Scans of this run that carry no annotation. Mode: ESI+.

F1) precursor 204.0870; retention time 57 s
mass/charge | 84.0446 | 126.0550 | 138.0551 | 144.0657 | 204.0868
Relative | 6743 | 10000 | 1642 | 737 | 818

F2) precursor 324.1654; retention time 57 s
mass/charge | 84.0444 | 85.0283 | 86.0600 | 87.0441 | 98.0601 | 114.0912 | 128.0707 | 130.0862 | 142.0863 | 146.0814 | 160.0972 | 288.1429 | 292.1384 | 306.1545
Relative | 2356 | 3190 | 954 | 2153 | 2970 | 970 | 1722 | 4681 | 2360 | 10000 | 6770 | 1508 | 1969 | 9305

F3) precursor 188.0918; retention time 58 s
mass/charge | 83.0493 | 84.0446 | 85.0285 | 86.0602 | 100.0759 | 110.0603 | 111.0441 | 114.0551 | 126.0550 | 128.0707 | 146.0813 | 156.0658 | 170.0812 | 188.0919
Relative | 2291 | 10000 | 1659 | 1101 | 1080 | 1824 | 3428 | 1305 | 5947 | 8262 | 4429 | 1019 | 2712 | 3723

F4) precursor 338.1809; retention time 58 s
mass/charge | 85.0287 | 87.0442 | 88.0759 | 98.0600 | 112.0760 | 118.0863 | 126.0551 | 132.1024 | 142.0864 | 160.0970 | 174.1129 | 302.1230 | 320.1315 | 320.1712
Relative | 1415 | 1196 | 2861 | 1991 | 2101 | 3215 | 1030 | 1097 | 1786 | 10000 | 3206 | 2551 | 1548 | 2274

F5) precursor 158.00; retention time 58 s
mass/charge | 78.9972 | 97.0077 | 106.9920 | 125.0026
Relative | 976 | 4065 | 4995 | 10000

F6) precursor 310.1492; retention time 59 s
mass/charge | 83.0493 | 85.0285 | 98.0602 | 99.0439 | 111.0441 | 116.0706 | 127.0391 | 129.0548 | 146.0813 | 169.0497 | 242.1022 | 260.1119 | 274.1287 | 292.1391
Relative | 1512 | 3524 | 1509 | 623 | 652 | 10000 | 1805 | 1279 | 1435 | 661 | 1493 | 1370 | 1264 | 8051

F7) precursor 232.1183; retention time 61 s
mass/charge | 83.0493 | 84.0446 | 95.0492 | 98.0602 | 111.0442 | 125.0598 | 126.0553 | 128.0706 | 140.0710 | 155.0707 | 158.0815 | 182.0815 | 214.1078 | 232.1158
Relative | 2187 | 7932 | 8022 | 2942 | 2737 | 2535 | 10000 | 2372 | 3633 | 4797 | 2204 | 2617 | 6327 | 6311

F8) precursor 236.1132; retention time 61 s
mass/charge | 84.0445 | 98.0603 | 116.0706 | 118.0500 | 126.0551 | 140.0707 | 141.0546 | 144.0656 | 158.0815 | 168.0651 | 176.0919 | 186.0764 | 204.0874 | 218.1183
Relative | 4046 | 1944 | 1021 | 6135 | 10000 | 1268 | 1519 | 1382 | 1863 | 2100 | 1604 | 1292 | 2083 | 2171

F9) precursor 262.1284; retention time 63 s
mass/charge | 83.0491 | 125.0599 | 126.0550 | 138.0548 | 140.0707 | 142.0869 | 152.0707 | 154.0862 | 184.0970 | 188.0910 | 202.1069 | 219.1131 | 226.1077 | 244.1181
Relative | 2670 | 8288 | 7273 | 3010 | 2940 | 3398 | 3201 | 2712 | 8012 | 5884 | 3590 | 3696 | 2980 | 10000

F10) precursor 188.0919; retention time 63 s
mass/charge | 82.0653 | 83.0493 | 84.0445 | 85.0285 | 86.0601 | 110.0601 | 111.0442 | 114.0550 | 126.0551 | 128.0707 | 129.0548 | 146.0812 | 170.0813 | 188.0922
Relative | 942 | 2279 | 10000 | 2458 | 1006 | 1400 | 4973 | 1132 | 7529 | 9106 | 949 | 2512 | 3005 | 2598

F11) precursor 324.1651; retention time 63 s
mass/charge | 85.0287 | 87.0442 | 97.0284 | 98.0600 | 111.0441 | 127.0388 | 130.0865 | 131.0704 | 139.0390 | 146.0812 | 167.0343 | 274.1276 | 301.0530 | 306.1543
Relative | 3050 | 3971 | 742 | 1738 | 1241 | 1681 | 10000 | 1840 | 1275 | 737 | 1116 | 2040 | 1196 | 9603

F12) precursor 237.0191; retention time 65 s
mass/charge | 146.0601 | 192.1016 | 213.0189 | 219.1123 | 219.1495 | 227.0347 | 229.0140 | 230.9939 | 237.0183
Relative | 7427 | 441 | 2203 | 944 | 413 | 10000 | 9893 | 1159 | 812

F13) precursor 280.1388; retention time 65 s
mass/charge | 85.0286 | 98.0601 | 111.0437 | 126.0552 | 141.0548 | 149.0234 | 153.0550 | 194.1026 | 220.0601 | 234.1131 | 235.1066 | 248.1124 | 262.1277 | 263.1045
Relative | 9028 | 8581 | 6297 | 5909 | 8999 | 8829 | 6414 | 5870 | 6011 | 10000 | 6259 | 5797 | 6025 | 5889

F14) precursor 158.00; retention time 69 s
mass/charge | 78.9972 | 97.0076 | 106.9920 | 125.0025
Relative | 1119 | 4224 | 4871 | 10000

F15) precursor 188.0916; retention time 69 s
mass/charge | 82.0652 | 83.0492 | 84.0444 | 85.0284 | 86.0601 | 110.0601 | 111.0440 | 126.0549 | 128.0705 | 146.0811 | 152.0706 | 156.0657 | 170.0811 | 188.0916
Relative | 1093 | 3110 | 10000 | 1150 | 1039 | 1913 | 4526 | 8330 | 7583 | 1702 | 820 | 768 | 3542 | 1464

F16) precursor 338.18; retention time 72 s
mass/charge | 84.0445 | 85.0283 | 88.0758 | 98.0599 | 112.0752 | 126.0552 | 127.0391 | 135.0441 | 144.1020 | 160.0971 | 195.0648 | 320.1259 | 320.1699 | 321.1091
Relative | 1953 | 2019 | 4578 | 2320 | 1919 | 3671 | 2007 | 4401 | 7858 | 10000 | 2279 | 5505 | 7819 | 2017

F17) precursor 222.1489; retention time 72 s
mass/charge | 91.0543 | 98.0600 | 107.0855 | 116.0706 | 178.1226 | 204.0660 | 222.1489
Relative | 166 | 101 | 1006 | 1609 | 128 | 77 | 10000

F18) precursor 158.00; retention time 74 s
mass/charge | 78.9972 | 97.0076 | 106.9919 | 125.0025
Relative | 995 | 4038 | 4792 | 10000

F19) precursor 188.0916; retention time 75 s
mass/charge | 83.0493 | 84.0445 | 85.0285 | 86.0601 | 110.0600 | 111.0441 | 114.0550 | 126.0549 | 128.0706 | 129.0543 | 146.0811 | 156.0657 | 170.0811 | 188.0918
Relative | 1006 | 10000 | 769 | 837 | 983 | 1709 | 1072 | 8340 | 5757 | 693 | 2130 | 1181 | 1312 | 1912

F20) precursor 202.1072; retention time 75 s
mass/charge | 75.0441 | 83.0492 | 84.0445 | 98.0601 | 99.0440 | 110.0600 | 111.0441 | 125.0593 | 126.0549 | 128.0706 | 140.0703 | 142.0864 | 170.0812 | 202.1074
Relative | 3901 | 8901 | 10000 | 3962 | 3000 | 6577 | 7720 | 3164 | 4905 | 7021 | 3562 | 4607 | 3032 | 6294

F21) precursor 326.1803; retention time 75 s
mass/charge | 87.0440 | 99.0442 | 111.0438 | 127.0388 | 139.0388 | 205.0845 | 211.0719 | 290.1033 | 308.1160 | 308.1516 | 308.1865 | 309.1087
Relative | 5013 | 4332 | 3289 | 2888 | 2947 | 2582 | 3010 | 3209 | 5034 | 3147 | 3073 | 10000

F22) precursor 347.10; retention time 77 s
mass/charge | 86.0966 | 129.0181 | 138.0552 | 139.1446 | 260.1941 | 287.0732 | 301.1542 | 342.0146
Relative | 2664 | 4798 | 5235 | 2595 | 2842 | 10000 | 3404 | 2634

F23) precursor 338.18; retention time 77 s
mass/charge | 85.0285 | 88.0756 | 99.0443 | 126.0550 | 131.0703 | 135.0443 | 144.1021 | 160.0967 | 174.1118 | 195.0652 | 211.0717 | 320.1207 | 320.1708 | 321.1082
Relative | 3994 | 2028 | 1399 | 1827 | 1463 | 2060 | 9880 | 5260 | 1695 | 2107 | 1789 | 1966 | 10000 | 2179

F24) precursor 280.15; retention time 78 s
mass/charge | 111.0443 | 149.0231 | 151.8158 | 194.1014 | 206.0502 | 220.0600 | 222.1113 | 262.1050
Relative | 7356 | 6160 | 7110 | 6607 | 7035 | 10000 | 6081 | 7961

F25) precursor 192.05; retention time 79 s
mass/charge | 88.0215 | 119.0491 | 119.9936 | 192.0510
Relative | 1287 | 682 | 10000 | 3823

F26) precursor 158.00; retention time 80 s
mass/charge | 78.9971 | 97.0076 | 98.0600 | 106.9919 | 125.0025
Relative | 946 | 4229 | 435 | 4944 | 10000

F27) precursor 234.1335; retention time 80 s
mass/charge | 75.0443 | 83.0492 | 97.0649 | 98.0600 | 99.0441 | 106.0860 | 110.0601 | 125.0596 | 140.0704 | 142.0861 | 152.0705 | 157.0861 | 184.0960 | 216.1231
Relative | 10000 | 2786 | 3746 | 6695 | 4604 | 4209 | 6059 | 8171 | 2592 | 4861 | 2754 | 5626 | 2364 | 2783

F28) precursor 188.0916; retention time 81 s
mass/charge | 83.0493 | 84.0445 | 85.0285 | 86.0601 | 96.0443 | 110.0601 | 111.0441 | 114.0549 | 126.0550 | 128.0706 | 146.0811 | 156.0653 | 170.0813 | 188.0916
Relative | 916 | 7314 | 682 | 1537 | 1483 | 1443 | 1770 | 2798 | 6245 | 10000 | 5703 | 2311 | 2391 | 2917

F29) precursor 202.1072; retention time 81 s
mass/charge | 75.0443 | 82.0652 | 83.0492 | 84.0445 | 98.0599 | 99.0441 | 110.0603 | 111.0440 | 125.0596 | 126.0550 | 128.0706 | 140.0700 | 142.0862 | 202.1070
Relative | 3682 | 2189 | 10000 | 8281 | 2583 | 3345 | 4192 | 6460 | 2974 | 4170 | 6929 | 2964 | 2942 | 5249

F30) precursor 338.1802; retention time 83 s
mass/charge | 85.0287 | 87.0443 | 88.0760 | 112.0756 | 126.0553 | 131.0705 | 144.1019 | 160.0974 | 168.0664 | 270.1340 | 288.1432 | 292.1255 | 320.1304 | 320.1704
Relative | 2075 | 1169 | 2184 | 862 | 719 | 1167 | 7536 | 2636 | 865 | 699 | 725 | 745 | 794 | 10000

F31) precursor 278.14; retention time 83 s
mass/charge | 97.0284 | 110.0600 | 113.0592 | 115.0392 | 128.0707 | 200.1432 | 201.0223 | 206.0650 | 217.9749 | 228.0849 | 232.1342 | 260.1299 | 260.1683 | 278.1397
Relative | 183 | 153 | 162 | 262 | 261 | 148 | 144 | 178 | 139 | 167 | 191 | 227 | 159 | 10000

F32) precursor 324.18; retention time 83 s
mass/charge | 84.0450 | 85.0287 | 87.0439 | 98.0601 | 130.0868 | 137.0594 | 183.0643 | 197.0427 | 278.0705 | 279.1353 | 306.1119 | 307.0935 | 307.1269 | 324.1807
Relative | 167 | 140 | 130 | 166 | 127 | 146 | 172 | 147 | 133 | 141 | 183 | 135 | 213 | 10000

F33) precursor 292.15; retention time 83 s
mass/charge | 84.0442 | 94.0647 | 124.0756 | 197.1225 | 274.1459 | 280.9429
Relative | 7291 | 7176 | 10000 | 7811 | 9822 | 6989

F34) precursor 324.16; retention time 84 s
mass/charge | 84.0445 | 103.0546 | 115.0760 | 146.0816 | 244.2164 | 278.1413 | 306.1084 | 307.1293
Relative | 7031 | 5399 | 7563 | 10000 | 6244 | 6089 | 7664 | 8821

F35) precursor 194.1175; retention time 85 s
mass/charge | 107.0489 | 121.9893 | 135.0440 | 137.0595 | 149.0599 | 151.0754 | 162.0913 | 163.0754 | 165.0911 | 170.9729 | 171.0264 | 176.0705 | 176.1073 | 194.1177
Relative | 163 | 341 | 2808 | 118 | 137 | 1348 | 155 | 173 | 674 | 135 | 218 | 122 | 201 | 10000

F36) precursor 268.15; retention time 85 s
mass/charge | 110.0597 | 127.0391 | 136.0618 | 146.8182 | 208.1336 | 218.0802 | 222.1478 | 232.1342 | 250.0709 | 250.1064
Relative | 5075 | 10000 | 5765 | 4667 | 5771 | 5356 | 5369 | 5487 | 7582 | 7529

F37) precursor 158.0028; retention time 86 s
mass/charge | 78.9972 | 97.0076 | 98.0601 | 106.9920 | 125.0025
Relative | 1028 | 4065 | 505 | 4907 | 10000

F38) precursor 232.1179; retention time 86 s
mass/charge | 84.0445 | 85.0285 | 87.0442 | 98.0599 | 110.0604 | 111.0442 | 126.0550 | 128.0708 | 138.0551 | 140.0707 | 142.0861 | 172.0974 | 208.9561 | 214.1073
Relative | 2423 | 951 | 1763 | 6718 | 851 | 2010 | 2940 | 1641 | 3064 | 10000 | 3146 | 850 | 884 | 4207

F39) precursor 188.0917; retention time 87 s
mass/charge | 84.0445 | 86.0601 | 96.0443 | 110.0600 | 111.0441 | 114.0550 | 126.0549 | 128.0706 | 129.0546 | 146.0812 | 156.0656 | 170.0811 | 188.0918
Relative | 5405 | 1499 | 1260 | 603 | 1492 | 3184 | 5039 | 10000 | 542 | 6592 | 3218 | 1068 | 1619

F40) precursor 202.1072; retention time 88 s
mass/charge | 75.0442 | 83.0491 | 84.0445 | 98.0602 | 99.0442 | 110.0601 | 111.0442 | 125.0600 | 126.0550 | 128.0706 | 140.0701 | 142.0863 | 170.0815 | 202.1070
Relative | 4556 | 2295 | 10000 | 2717 | 3677 | 2520 | 4253 | 2954 | 3330 | 4314 | 2372 | 3484 | 2048 | 4424

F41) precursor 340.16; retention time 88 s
mass/charge | 98.0605 | 248.0948 | 258.1132 | 263.1062 | 276.0866 | 280.1527 | 294.1014 | 295.1288 | 304.0811 | 322.0953 | 322.1346 | 323.1231
Relative | 2141 | 2177 | 3082 | 2843 | 2834 | 3162 | 2815 | 4095 | 2888 | 10000 | 2623 | 4371

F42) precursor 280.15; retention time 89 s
mass/charge | 106.9531 | 138.8291 | 150.0264 | 205.1401 | 216.1396 | 234.1487 | 236.0925 | 244.0964 | 244.1335 | 248.0093 | 262.1058 | 280.1540
Relative | 76 | 78 | 139 | 77 | 121 | 90 | 86 | 127 | 119 | 79 | 161 | 10000

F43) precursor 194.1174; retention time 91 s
mass/charge | 107.0490 | 121.9893 | 135.0440 | 137.0596 | 149.0597 | 151.0753 | 162.0912 | 163.0756 | 165.0910 | 170.9733 | 176.1066 | 194.1176
Relative | 176 | 104 | 2590 | 108 | 113 | 1310 | 149 | 162 | 755 | 106 | 164 | 10000

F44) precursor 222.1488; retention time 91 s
mass/charge | 91.0542 | 98.0601 | 107.0855 | 116.0706 | 178.1226 | 204.1020 | 204.1386 | 222.1490
Relative | 159 | 94 | 1019 | 1650 | 143 | 162 | 138 | 10000

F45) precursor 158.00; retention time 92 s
mass/charge | 78.9972 | 97.0076 | 98.0600 | 106.9919 | 125.0025
Relative | 966 | 4080 | 540 | 4963 | 10000

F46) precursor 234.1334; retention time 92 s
mass/charge | 75.0443 | 97.0648 | 99.0439 | 110.0600 | 111.0439 | 125.0597 | 142.0861 | 152.0709 | 157.0863 | 166.0868 | 170.0818 | 184.0970 | 202.1079 | 216.1230
Relative | 10000 | 3303 | 7023 | 6139 | 3205 | 8694 | 4422 | 5552 | 7364 | 3000 | 2360 | 4188 | 3324 | 2802

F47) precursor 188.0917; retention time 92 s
mass/charge | 83.0491 | 84.0445 | 86.0601 | 96.0443 | 110.0602 | 111.0441 | 114.0550 | 126.0549 | 128.0706 | 129.0551 | 146.0812 | 156.0656 | 170.0810 | 188.0921
Relative | 522 | 6206 | 1592 | 1368 | 465 | 1177 | 3638 | 6235 | 10000 | 533 | 6982 | 3328 | 927 | 1597

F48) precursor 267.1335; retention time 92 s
mass/charge | 75.0445 | 117.0910 | 120.0803 | 138.0898 | 155.0714 | 163.0868 | 194.1053 | 195.1128 | 205.1111 | 221.0935 | 221.1286 | 249.0871 | 249.1241 | 267.1345
Relative | 212 | 614 | 364 | 158 | 185 | 225 | 221 | 147 | 153 | 222 | 1306 | 288 | 1860 | 10000

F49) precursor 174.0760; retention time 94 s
mass/charge | 86.0601 | 88.0758 | 96.0443 | 100.0393 | 114.0549 | 128.0706 | 132.0656 | 142.0499 | 156.0655 | 174.0768
Relative | 661 | 504 | 1262 | 3831 | 1372 | 3904 | 10000 | 3450 | 1449 | 1044

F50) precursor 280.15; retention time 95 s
mass/charge | 125.0596 | 134.0958 | 150.0275 | 216.1386 | 220.1331 | 220.2020 | 221.0912 | 234.1482 | 256.9127 | 262.1067 | 262.1452 | 263.1003 | 275.8377 | 280.1541
Relative | 78 | 84 | 98 | 280 | 166 | 77 | 96 | 168 | 89 | 235 | 114 | 82 | 71 | 10000

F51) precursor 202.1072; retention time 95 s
mass/charge | 75.0442 | 83.0492 | 84.0445 | 98.0602 | 99.0438 | 110.0597 | 111.0443 | 124.0755 | 125.0598 | 126.0549 | 128.0705 | 142.0862 | 184.0974 | 202.1066
Relative | 5498 | 3330 | 10000 | 4695 | 3147 | 2864 | 3347 | 2830 | 2588 | 2520 | 3706 | 4580 | 2581 | 5239

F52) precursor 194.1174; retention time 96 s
mass/charge | 107.0492 | 135.0440 | 194.1178
Relative | 293 | 4651 | 10000

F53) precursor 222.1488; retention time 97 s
mass/charge | 91.0544 | 98.0601 | 107.0855 | 116.0706 | 178.1226 | 204.1022 | 204.1390 | 222.1489
Relative | 156 | 109 | 980 | 1600 | 152 | 139 | 90 | 10000

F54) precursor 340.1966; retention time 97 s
mass/charge | 92.1056 | 127.0397 | 159.0300 | 215.2655 | 220.0600 | 249.2029 | 276.0877 | 280.1544 | 287.1007 | 295.1274 | 304.0827 | 322.0927 | 323.1232
Relative | 1717 | 2486 | 2272 | 1901 | 1886 | 1882 | 2204 | 2326 | 1935 | 3006 | 3229 | 10000 | 8116

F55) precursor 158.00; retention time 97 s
mass/charge | 78.9971 | 97.0076 | 98.0600 | 106.9919 | 125.0025
Relative | 1016 | 4226 | 914 | 4956 | 10000

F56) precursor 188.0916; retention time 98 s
mass/charge | 84.0445 | 86.0601 | 96.0443 | 106.0862 | 111.0440 | 114.0550 | 126.0550 | 128.0706 | 146.0812 | 156.0655 | 170.0810 | 188.0918
Relative | 6494 | 1804 | 1646 | 419 | 569 | 4016 | 7300 | 10000 | 7876 | 3816 | 450 | 1869

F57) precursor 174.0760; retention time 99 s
mass/charge | 86.0600 | 88.0757 | 96.0443 | 100.0393 | 114.0550 | 128.0706 | 132.0655 | 142.0499 | 156.0655 | 174.0764
Relative | 696 | 526 | 1265 | 4153 | 1254 | 3740 | 10000 | 3303 | 1267 | 912

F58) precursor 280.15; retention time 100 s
mass/charge | 84.0448 | 149.0232 | 156.8472 | 206.1178 | 220.1317 | 221.0922 | 234.1494 | 244.0964 | 262.1068 | 262.1458 | 263.1002
Relative | 2696 | 2949 | 2575 | 3163 | 3108 | 3651 | 5173 | 3553 | 7726 | 10000 | 4043

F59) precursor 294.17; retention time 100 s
mass/charge | 84.0445 | 98.0602 | 102.0920 | 113.0593 | 115.0746 | 124.0758 | 140.0701 | 149.1054 | 168.0657 | 230.0814 | 248.1268 | 276.1211 | 277.1198 | 294.1696
Relative | 109 | 96 | 93 | 83 | 90 | 137 | 96 | 83 | 141 | 93 | 121 | 236 | 100 | 10000

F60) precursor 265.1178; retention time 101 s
mass/charge | 84.0445 | 126.0550 | 127.0322 | 166.1088 | 188.0918 | 219.1149 | 247.1079 | 247.1428 | 265.1191
Relative | 2155 | 6631 | 528 | 279 | 6968 | 521 | 1875 | 692 | 10000

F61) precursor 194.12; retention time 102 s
mass/charge | 107.0492 | 135.0440 | 149.0597 | 176.1069 | 194.1178
Relative | 334 | 4099 | 172 | 246 | 10000

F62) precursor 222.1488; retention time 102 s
mass/charge | 91.0541 | 98.0600 | 107.0856 | 116.0706 | 176.1071 | 178.1222 | 204.1012 | 204.1386 | 222.1489
Relative | 137 | 117 | 899 | 1501 | 126 | 130 | 223 | 65 | 10000

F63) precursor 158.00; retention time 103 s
mass/charge | 78.9972 | 97.0076 | 98.0600 | 106.9919 | 125.0025
Relative | 983 | 4170 | 796 | 4861 | 10000

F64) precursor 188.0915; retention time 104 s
mass/charge | 83.0493 | 84.0445 | 85.0284 | 86.0602 | 110.0600 | 111.0439 | 114.0550 | 126.0550 | 128.0706 | 129.0547 | 146.0812 | 156.0655 | 170.0814 | 188.0935
Relative | 1703 | 10000 | 1090 | 1106 | 1233 | 2966 | 1511 | 9272 | 4736 | 1031 | 2825 | 1696 | 1667 | 2700

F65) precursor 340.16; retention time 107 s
mass/charge | 98.0599 | 140.0697 | 258.0778 | 258.1099 | 276.0859 | 280.0802 | 294.0978 | 295.1310 | 299.9700 | 304.0831 | 305.1095 | 322.0941 | 322.1336 | 323.1232
Relative | 2868 | 2971 | 3298 | 2918 | 2845 | 3110 | 4093 | 2743 | 2576 | 3267 | 3036 | 8956 | 3870 | 10000

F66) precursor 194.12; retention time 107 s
mass/charge | 107.0490 | 135.0440 | 149.9575 | 176.1068 | 194.1178
Relative | 235 | 3755 | 156 | 216 | 10000

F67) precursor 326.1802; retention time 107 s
mass/charge | 85.0285 | 111.0441 | 127.0388 | 156.0645 | 181.0494 | 194.1036 | 262.1100 | 280.0817 | 290.1044 | 308.1116 | 308.1529 | 308.1867 | 309.1099 | 309.1467
Relative | 3173 | 4113 | 3674 | 3380 | 2941 | 4880 | 3699 | 3572 | 4880 | 10000 | 6328 | 6212 | 6355 | 2906

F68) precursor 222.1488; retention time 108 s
mass/charge | 91.0543 | 107.0855 | 116.0706 | 163.0389 | 176.0899 | 176.1068 | 178.1221 | 204.0653 | 204.1020 | 204.1381 | 222.1488
Relative | 64 | 829 | 1295 | 55 | 121 | 170 | 184 | 67 | 161 | 159 | 10000

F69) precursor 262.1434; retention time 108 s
mass/charge | 110.0603 | 125.0596 | 126.0550 | 142.0861 | 152.0708 | 153.0546 | 198.1273 | 212.0927 | 216.1018 | 216.1382 | 218.1183 | 244.1142 | 244.1348 | 262.1437
Relative | 135 | 1171 | 114 | 229 | 300 | 120 | 95 | 96 | 117 | 97 | 96 | 116 | 246 | 10000

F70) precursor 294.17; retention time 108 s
mass/charge | 99.0444 | 115.0763 | 136.0763 | 141.0548 | 152.0707 | 194.0799 | 216.1010 | 230.1177 | 248.1270 | 249.1207 | 276.0842 | 276.1257 | 277.1186 | 294.1700
Relative | 72 | 81 | 71 | 75 | 80 | 79 | 77 | 88 | 117 | 99 | 87 | 129 | 139 | 10000

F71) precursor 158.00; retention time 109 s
mass/charge | 78.9972 | 97.0076 | 98.0600 | 106.9919 | 125.0025
Relative | 1049 | 4067 | 642 | 4988 | 10000

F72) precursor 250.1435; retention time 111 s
mass/charge | 98.0600 | 126.0550 | 140.0702 | 141.0546 | 158.0813 | 168.0654 | 182.0810 | 190.1224 | 200.0707 | 200.0917 | 204.1021 | 232.0969 | 232.1334 | 250.1438
Relative | 347 | 931 | 556 | 337 | 374 | 647 | 289 | 143 | 146 | 184 | 169 | 486 | 501 | 10000

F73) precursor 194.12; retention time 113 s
mass/charge | 107.0491 | 135.0440 | 176.1067 | 194.1178
Relative | 266 | 4014 | 235 | 10000

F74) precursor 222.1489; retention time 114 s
mass/charge | 91.0543 | 98.0598 | 107.0855 | 116.0706 | 163.0387 | 176.1062 | 178.1225 | 204.1006 | 204.1380 | 222.1489
Relative | 135 | 160 | 839 | 1432 | 66 | 236 | 170 | 345 | 114 | 10000

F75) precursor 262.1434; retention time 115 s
mass/charge | 84.0446 | 110.0600 | 125.0598 | 126.0546 | 142.0863 | 152.0706 | 174.0917 | 184.0961 | 203.0813 | 216.1026 | 218.1176 | 244.1153 | 244.1364 | 262.1437
Relative | 89 | 109 | 1570 | 112 | 323 | 293 | 88 | 97 | 94 | 205 | 110 | 164 | 87 | 10000

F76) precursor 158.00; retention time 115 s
mass/charge | 78.9972 | 97.0076 | 106.9919 | 125.0025
Relative | 928 | 4065 | 4905 | 10000

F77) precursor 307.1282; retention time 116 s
mass/charge | 125.0597 | 127.0389 | 217.0990 | 217.1322 | 243.1134 | 244.1171 | 245.1297 | 261.1229 | 263.1382 | 271.1075 | 289.0834 | 289.1172 | 289.1530 | 307.1286
Relative | 212 | 145 | 133 | 137 | 187 | 133 | 440 | 556 | 146 | 341 | 242 | 2004 | 362 | 10000

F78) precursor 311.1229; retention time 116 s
mass/charge | 83.0493 | 124.0757 | 136.0758 | 141.0910 | 153.1023 | 206.1183 | 248.0913 | 265.1177 | 275.1008 | 275.1376 | 293.1131 | 293.1499 | 294.0973 | 311.1231
Relative | 3801 | 1524 | 5585 | 769 | 3768 | 832 | 763 | 2429 | 1533 | 853 | 6438 | 2718 | 2042 | 10000

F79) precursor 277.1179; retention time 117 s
mass/charge | 83.0493 | 213.1027 | 214.0862 | 215.1180 | 217.0978 | 231.1134 | 233.1291 | 241.0971 | 259.1079 | 259.1432 | 260.0908 | 260.1282 | 262.0938 | 277.1187
Relative | 118 | 578 | 111 | 334 | 182 | 1180 | 161 | 130 | 1283 | 161 | 125 | 146 | 832 | 10000

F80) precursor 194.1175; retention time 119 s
mass/charge | 91.0543 | 107.0491 | 135.0440 | 147.1167 | 166.0863 | 176.0706 | 176.1067 | 177.0905 | 194.1177
Relative | 215 | 316 | 4141 | 207 | 175 | 208 | 417 | 206 | 10000

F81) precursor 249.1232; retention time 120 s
mass/charge | 85.0283 | 115.0753 | 127.0388 | 172.0965 | 203.1193 | 204.1025 | 205.1335 | 231.0399 | 231.0758 | 231.1127 | 231.1490 | 232.0965 | 232.1330 | 249.1234
Relative | 134 | 301 | 142 | 107 | 602 | 126 | 102 | 103 | 268 | 2423 | 132 | 126 | 373 | 10000

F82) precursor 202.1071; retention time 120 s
mass/charge | 75.0443 | 83.0492 | 84.0445 | 98.0600 | 99.0441 | 110.0600 | 111.0441 | 126.0549 | 128.0706 | 140.0706 | 142.0870 | 152.0706 | 170.0813 | 202.1066
Relative | 677 | 726 | 3674 | 8257 | 734 | 640 | 751 | 3318 | 1316 | 10000 | 1029 | 790 | 1065 | 1667

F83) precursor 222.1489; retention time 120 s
mass/charge | 91.0541 | 98.0601 | 107.0855 | 116.0706 | 176.1064 | 178.1226 | 204.1016 | 204.1385 | 222.1489
Relative | 134 | 260 | 1078 | 1511 | 186 | 199 | 349 | 111 | 10000

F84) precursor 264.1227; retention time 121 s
mass/charge | 98.0601 | 126.0553 | 140.0707 | 160.1121 | 168.1017 | 200.1073 | 204.1022 | 218.0809 | 218.1182 | 246.0740 | 246.1116 | 246.1497 | 247.1095 | 264.1232
Relative | 89 | 172 | 158 | 305 | 92 | 177 | 174 | 87 | 330 | 109 | 1155 | 161 | 96 | 10000

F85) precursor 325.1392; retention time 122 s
mass/charge | 140.0707 | 168.0656 | 218.1177 | 237.0873 | 246.1124 | 279.1336 | 280.1169 | 289.1176 | 290.1019 | 307.0901 | 307.1285 | 307.1635 | 308.1124 | 325.1404
Relative | 1239 | 806 | 671 | 1060 | 435 | 1321 | 695 | 2490 | 778 | 1108 | 5068 | 481 | 1097 | 10000

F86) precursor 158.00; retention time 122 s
mass/charge | 78.9972 | 97.0076 | 106.9919 | 125.0025
Relative | 1009 | 3943 | 4802 | 10000

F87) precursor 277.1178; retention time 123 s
mass/charge | 140.0704 | 199.0866 | 203.0812 | 215.1176 | 217.0976 | 231.1125 | 232.0610 | 233.1282 | 245.0911 | 259.1084 | 259.1434 | 260.1277 | 262.0945 | 277.1185
Relative | 124 | 136 | 955 | 134 | 805 | 1105 | 122 | 172 | 172 | 1541 | 461 | 403 | 2966 | 10000

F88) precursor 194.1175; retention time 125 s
mass/charge | 91.0542 | 107.0490 | 135.0440 | 147.1167 | 148.1116 | 166.0865 | 176.0344 | 176.0700 | 176.1068 | 194.1176
Relative | 480 | 288 | 4060 | 850 | 246 | 320 | 181 | 190 | 821 | 10000

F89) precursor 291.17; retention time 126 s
mass/charge | 273.0865 | 273.1244 | 273.1594 | 291.1708
Relative | 441 | 700 | 10000 | 6855

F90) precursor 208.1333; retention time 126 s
mass/charge | 79.0543 | 103.0542 | 107.0491 | 131.0492 | 149.0597 | 162.0911 | 163.0385 | 164.0701 | 180.1024 | 184.9697 | 190.0855 | 190.1220 | 208.1331
Relative | 96 | 951 | 658 | 2289 | 1216 | 275 | 107 | 110 | 179 | 391 | 533 | 639 | 10000

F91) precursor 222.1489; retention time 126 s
mass/charge | 91.0542 | 98.0600 | 107.0854 | 116.0705 | 176.1072 | 178.1228 | 204.1016 | 222.1489
Relative | 71 | 312 | 1157 | 1569 | 112 | 134 | 161 | 10000

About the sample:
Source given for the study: environmental samples
Mass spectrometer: Q Exactive
Preparation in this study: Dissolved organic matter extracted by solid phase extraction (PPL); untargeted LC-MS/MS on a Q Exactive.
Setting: coral reef incubation experiment
Material: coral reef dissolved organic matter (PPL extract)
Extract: solid phase extraction PPL
Project: Coral reef DOM - REACTOME Hawaii 2017
Tags: Coral, Incubation, Marine DOM
Repository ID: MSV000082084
